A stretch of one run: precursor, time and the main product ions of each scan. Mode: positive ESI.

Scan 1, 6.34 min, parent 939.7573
321.210 (78), 339.221 (421), 340.225 (66), 345.237 (135), 357.232 (493), 358.236 (90), 375.242 (233), 376.245 (50), 639.489 (999), 640.492 (417), 641.494 (111)

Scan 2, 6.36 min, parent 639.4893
321.212 (98), 322.219 (46), 337.112 (41), 339.222 (632), 340.225 (97), 341.214 (44), 357.232 (662), 358.235 (111), 375.198 (39), 375.243 (193), 376.251 (44), 636.461 (37), 637.381 (38), 639.488 (999)

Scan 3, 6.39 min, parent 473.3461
115.077 (96), 117.091 (70), 175.133 (76), 204.088 (66), 289.143 (56), 299.264 (96), 320.875 (80), 343.085 (60), 345.255 (68), 415.721 (60), 424.203 (58), 433.237 (62), 466.810 (62), 473.344 (999)

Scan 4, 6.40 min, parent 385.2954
204.184 (77), 209.148 (54), 215.070 (52), 215.189 (46), 249.174 (49), 342.224 (57), 351.294 (57), 357.214 (49), 357.656 (50), 358.179 (50), 379.249 (61), 383.282 (57), 383.336 (57), 385.295 (999)

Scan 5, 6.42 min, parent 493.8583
101.058 (102), 104.109 (423), 124.999 (120), 184.052 (184), 184.075 (999), 194.973 (95), 209.131 (75), 223.068 (69), 229.050 (95), 281.021 (77), 353.306 (140), 450.043 (75), 479.348 (89), 491.310 (91)

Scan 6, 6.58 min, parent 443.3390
140.024 (54), 163.015 (43), 166.075 (47), 285.191 (47), 286.224 (56), 329.101 (49), 358.714 (58), 373.233 (41), 395.336 (103), 401.190 (41), 415.228 (94), 441.771 (50), 441.839 (68), 443.337 (999)

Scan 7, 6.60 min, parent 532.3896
197.086 (197), 203.052 (172), 214.091 (165), 215.097 (184), 274.110 (165), 284.043 (165), 343.100 (165), 414.244 (172), 416.195 (210), 438.146 (165), 468.059 (191), 501.348 (204), 529.018 (293), 532.389 (999)

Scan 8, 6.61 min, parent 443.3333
97.066 (51), 125.057 (55), 139.148 (45), 165.093 (41), 177.015 (50), 289.229 (56), 298.257 (39), 299.270 (75), 307.225 (56), 317.203 (109), 371.089 (41), 401.229 (84), 428.153 (55), 443.335 (999)

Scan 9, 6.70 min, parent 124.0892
79.056 (95), 83.060 (48), 84.961 (65), 107.052 (81), 116.971 (45), 120.030 (59), 124.085 (999)

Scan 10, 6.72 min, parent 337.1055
80.945 (30), 83.085 (27), 124.990 (29), 158.018 (35), 165.160 (30), 195.125 (23), 237.166 (32), 263.234 (30), 278.212 (38), 320.305 (43), 333.656 (22), 335.197 (26), 335.294 (23), 337.106 (999)

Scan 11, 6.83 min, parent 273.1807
86.102 (100), 111.117 (110), 140.065 (55), 179.128 (74), 198.085 (84), 211.204 (103), 213.197 (52), 230.135 (87), 230.215 (61), 249.234 (74), 271.117 (78), 273.181 (999)

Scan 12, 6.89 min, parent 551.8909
81.033 (581), 102.092 (651), 104.108 (744), 184.076 (999), 244.171 (813), 273.189 (976), 282.236 (511), 302.218 (674), 313.207 (628), 395.259 (883), 420.243 (534), 424.294 (628), 532.431 (674), 546.328 (721)

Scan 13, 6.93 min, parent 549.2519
391.186 (201), 405.207 (110), 406.210 (95), 419.188 (91), 419.222 (150), 421.242 (110), 422.248 (98), 433.202 (185), 461.201 (71), 493.250 (147), 521.302 (71), 522.261 (71), 547.350 (91), 549.250 (999)

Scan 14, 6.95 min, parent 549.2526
184.070 (42), 405.218 (38), 419.220 (36), 421.243 (77), 433.206 (183), 434.208 (59), 434.249 (36), 447.215 (36), 449.229 (42), 461.202 (70), 493.271 (81), 521.259 (200), 522.271 (38), 549.253 (999)

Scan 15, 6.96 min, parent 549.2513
375.164 (20), 404.199 (20), 405.209 (35), 407.217 (27), 419.192 (34), 420.226 (30), 433.199 (69), 461.202 (19), 476.222 (18), 493.261 (31), 521.257 (138), 522.262 (27), 547.370 (20), 549.251 (999)

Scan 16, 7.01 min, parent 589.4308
144.105 (46), 168.943 (48), 184.072 (50), 201.089 (50), 219.966 (46), 307.117 (46), 323.278 (62), 377.693 (52), 409.344 (44), 414.143 (46), 467.227 (134), 472.351 (50), 586.544 (46), 589.432 (999)

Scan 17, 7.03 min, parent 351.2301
100.990 (574), 120.093 (549), 189.133 (549), 203.063 (599), 218.107 (574), 253.112 (699), 271.119 (874), 272.195 (574), 272.993 (724), 313.208 (649), 331.321 (674), 333.143 (574), 349.183 (624), 349.252 (999)

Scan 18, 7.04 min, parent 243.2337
85.076 (135), 85.100 (172), 89.060 (282), 90.976 (116), 95.083 (190), 103.078 (141), 117.092 (147), 139.110 (104), 203.096 (147), 204.186 (184), 212.095 (159), 243.235 (999)

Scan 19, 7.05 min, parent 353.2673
131.016 (36), 181.089 (35), 184.071 (32), 188.128 (26), 217.040 (26), 230.134 (38), 264.281 (28), 265.260 (28), 310.311 (26), 331.301 (53), 332.298 (27), 349.312 (27), 351.228 (105), 353.268 (999)

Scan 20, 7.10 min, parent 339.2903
97.104 (123), 121.098 (80), 123.108 (89), 169.097 (77), 223.067 (86), 234.183 (83), 251.129 (80), 281.098 (74), 301.188 (67), 318.201 (83), 337.105 (999), 337.160 (95), 337.232 (83), 339.294 (628)

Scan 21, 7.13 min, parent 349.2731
137.135 (48), 151.097 (70), 179.110 (43), 213.156 (45), 221.168 (91), 261.154 (53), 264.270 (43), 265.274 (73), 295.163 (73), 325.212 (65), 347.108 (75), 347.361 (53), 349.270 (999)

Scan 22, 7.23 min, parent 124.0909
81.069 (22), 84.041 (26), 84.055 (42), 124.088 (999)

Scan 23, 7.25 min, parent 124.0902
83.063 (57), 107.054 (70), 124.088 (999)

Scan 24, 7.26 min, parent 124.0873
84.046 (44), 124.086 (999)

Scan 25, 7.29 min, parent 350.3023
80.947 (80), 159.093 (71), 176.983 (59), 208.849 (68), 220.218 (77), 248.142 (59), 331.201 (74), 345.208 (123), 350.307 (999)

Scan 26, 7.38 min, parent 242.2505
85.101 (999), 219.873 (908)

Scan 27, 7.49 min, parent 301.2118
85.069 (112), 123.074 (103), 124.122 (64), 149.131 (64), 155.061 (61), 222.231 (70), 225.143 (76), 240.243 (157), 258.255 (999), 259.251 (157), 276.266 (127), 298.701 (82), 299.289 (100), 301.211 (623)

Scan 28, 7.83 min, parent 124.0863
107.064 (19), 124.087 (999)

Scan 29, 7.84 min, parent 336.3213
91.056 (687), 95.085 (874), 109.076 (531), 121.099 (749), 137.135 (593), 139.083 (999), 140.142 (968), 169.008 (531), 200.947 (656), 201.863 (905), 211.092 (968), 279.231 (531), 308.296 (500)

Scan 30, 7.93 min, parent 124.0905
82.064 (20), 83.060 (18), 84.043 (20), 124.087 (999)

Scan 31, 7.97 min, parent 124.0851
83.060 (59), 116.972 (19), 124.086 (999)

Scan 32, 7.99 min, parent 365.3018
84.082 (86), 91.981 (60), 149.034 (101), 155.021 (81), 158.963 (63), 210.049 (98), 224.966 (60), 235.909 (72), 276.102 (72), 298.951 (60), 308.183 (54), 331.097 (57), 363.320 (69), 365.304 (999)

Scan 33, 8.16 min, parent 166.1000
107.057 (50), 120.088 (70), 124.086 (999), 125.084 (137), 142.966 (61), 148.087 (123), 152.812 (76), 166.096 (899)

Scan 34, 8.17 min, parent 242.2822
85.103 (94), 148.808 (107), 151.986 (79), 163.115 (119), 172.985 (76), 184.892 (49), 193.000 (55), 201.116 (61), 242.283 (999)

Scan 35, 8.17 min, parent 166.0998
84.043 (58), 84.058 (100), 120.082 (135), 123.011 (129), 124.086 (784), 124.116 (119), 126.077 (100), 126.098 (74), 149.069 (71), 166.096 (999)

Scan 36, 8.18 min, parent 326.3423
75.044 (96), 97.103 (86), 158.958 (103), 163.059 (72), 166.075 (79), 184.892 (62), 220.866 (90), 277.100 (83), 279.915 (100), 284.815 (100), 285.240 (86), 285.280 (107), 291.038 (79), 326.338 (999)

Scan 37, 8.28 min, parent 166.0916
80.947 (46), 84.045 (55), 105.033 (77), 121.075 (63), 124.087 (693), 125.069 (58), 125.089 (106), 138.072 (53), 142.967 (70), 148.085 (118), 161.004 (39), 166.095 (999)

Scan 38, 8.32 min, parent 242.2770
85.099 (959), 183.096 (999), 184.894 (639), 188.075 (719)

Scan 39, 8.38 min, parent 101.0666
98.008 (999)

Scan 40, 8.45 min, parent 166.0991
119.090 (72), 120.083 (87), 124.087 (835), 125.083 (128), 138.089 (51), 148.084 (69), 166.097 (999)

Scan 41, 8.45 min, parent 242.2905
133.979 (845), 161.082 (692), 179.980 (845), 184.885 (999), 185.835 (922)

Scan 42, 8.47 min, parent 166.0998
83.061 (141), 84.043 (71), 124.086 (886), 125.089 (62), 148.085 (161), 149.072 (54), 149.086 (74), 166.098 (999)

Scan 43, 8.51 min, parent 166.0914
84.044 (89), 107.068 (70), 122.963 (47), 123.088 (42), 124.086 (999), 125.062 (50), 125.082 (183), 148.086 (89)

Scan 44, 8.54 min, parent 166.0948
82.062 (49), 84.044 (53), 120.075 (62), 121.074 (53), 123.093 (49), 124.087 (999), 125.089 (111), 148.088 (58), 166.096 (974)

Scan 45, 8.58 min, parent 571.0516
90.976 (151), 141.996 (146), 162.906 (251), 272.956 (151), 282.276 (146), 312.330 (228), 353.808 (187), 365.844 (146), 400.750 (155), 437.139 (178), 447.290 (228), 471.305 (164), 568.559 (319), 571.045 (999)

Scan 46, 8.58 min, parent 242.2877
85.100 (155), 100.122 (102), 173.106 (99), 230.089 (59), 242.285 (999)

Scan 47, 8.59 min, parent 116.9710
74.936 (922), 75.934 (346), 92.936 (422), 100.111 (422), 102.948 (576), 110.961 (999), 112.948 (461), 116.970 (634)

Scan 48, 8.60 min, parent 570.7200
99.080 (56), 117.091 (137), 162.884 (56), 186.125 (111), 190.901 (83), 191.886 (74), 229.162 (61), 233.180 (59), 248.165 (57), 264.267 (57), 273.179 (83), 356.662 (86), 568.562 (165), 570.717 (999)

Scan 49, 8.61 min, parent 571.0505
81.028 (60), 117.092 (60), 175.132 (76), 184.885 (161), 186.125 (76), 190.905 (58), 228.848 (72), 244.162 (63), 264.269 (65), 273.181 (58), 282.283 (189), 338.008 (90), 568.578 (137), 571.057 (999)

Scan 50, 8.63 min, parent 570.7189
82.944 (37), 117.097 (36), 186.126 (41), 254.290 (33), 255.161 (28), 273.186 (51), 300.281 (57), 305.877 (34), 311.293 (37), 342.769 (44), 527.314 (34), 532.323 (42), 568.569 (144), 570.717 (999)

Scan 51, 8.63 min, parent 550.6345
159.146 (35), 175.130 (24), 184.074 (27), 184.889 (20), 190.903 (26), 233.176 (29), 234.182 (21), 298.344 (73), 323.247 (31), 355.191 (24), 401.758 (20), 457.698 (21), 547.387 (23), 550.629 (999)

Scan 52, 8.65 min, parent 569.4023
136.029 (680), 157.109 (808), 157.133 (999), 215.145 (595), 247.831 (765), 248.028 (595), 267.178 (744), 282.267 (829), 284.821 (702), 299.312 (702), 311.292 (638), 331.195 (787), 373.172 (744), 429.238 (617)

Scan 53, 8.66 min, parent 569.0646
117.090 (999), 170.039 (424), 177.118 (402), 186.122 (684), 244.164 (880), 282.275 (402), 284.817 (445), 300.132 (456), 300.291 (695), 352.807 (619), 539.953 (500), 565.566 (532), 566.580 (630), 566.604 (575)

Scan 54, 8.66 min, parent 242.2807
85.102 (133), 116.972 (65), 121.103 (126), 136.101 (65), 162.108 (55), 184.888 (116), 219.001 (58), 231.900 (58), 242.284 (999)

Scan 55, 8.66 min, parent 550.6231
80.944 (21), 117.091 (60), 132.986 (19), 154.152 (24), 260.235 (24), 298.347 (89), 309.221 (21), 381.184 (20), 381.239 (24), 497.247 (22), 504.675 (24), 506.077 (25), 532.476 (25), 550.629 (999)

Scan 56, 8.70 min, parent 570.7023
81.029 (410), 101.071 (410), 134.029 (448), 186.125 (602), 190.904 (512), 284.818 (435), 311.290 (435), 456.829 (422), 496.324 (448), 516.298 (589), 536.962 (794), 568.381 (627), 568.562 (999), 568.886 (422)

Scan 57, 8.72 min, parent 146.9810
101.055 (51), 105.051 (55), 123.964 (999), 133.959 (121), 146.978 (314)

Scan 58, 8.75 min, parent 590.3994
117.095 (161), 184.890 (131), 226.946 (80), 233.172 (78), 310.304 (135), 313.213 (122), 352.796 (108), 354.889 (99), 384.740 (78), 587.551 (941), 587.908 (103), 588.555 (441), 588.896 (78), 590.403 (999)

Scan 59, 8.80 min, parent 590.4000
81.031 (41), 145.057 (28), 186.125 (99), 233.173 (34), 244.164 (45), 264.271 (45), 267.176 (50), 284.811 (28), 310.308 (43), 587.488 (29), 587.551 (640), 588.386 (34), 588.554 (351), 590.401 (999)

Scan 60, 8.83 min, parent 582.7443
117.091 (999), 175.133 (688), 184.888 (428), 231.790 (571), 233.176 (623), 244.166 (726), 248.858 (519), 258.162 (467), 273.189 (519), 282.285 (467), 302.203 (675), 302.689 (428), 331.206 (480), 371.256 (714)

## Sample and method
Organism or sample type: Homo sapiens
MS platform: impact
Sample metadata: material: feces; method: C18 reverse phase, ESI positive, Maxis Impact HD; clinical group: healthy; time: day 2; extract: ethanol-water (9:1)
Data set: Malawi Legume Study
Tags: Stool, metabolomics
Accession: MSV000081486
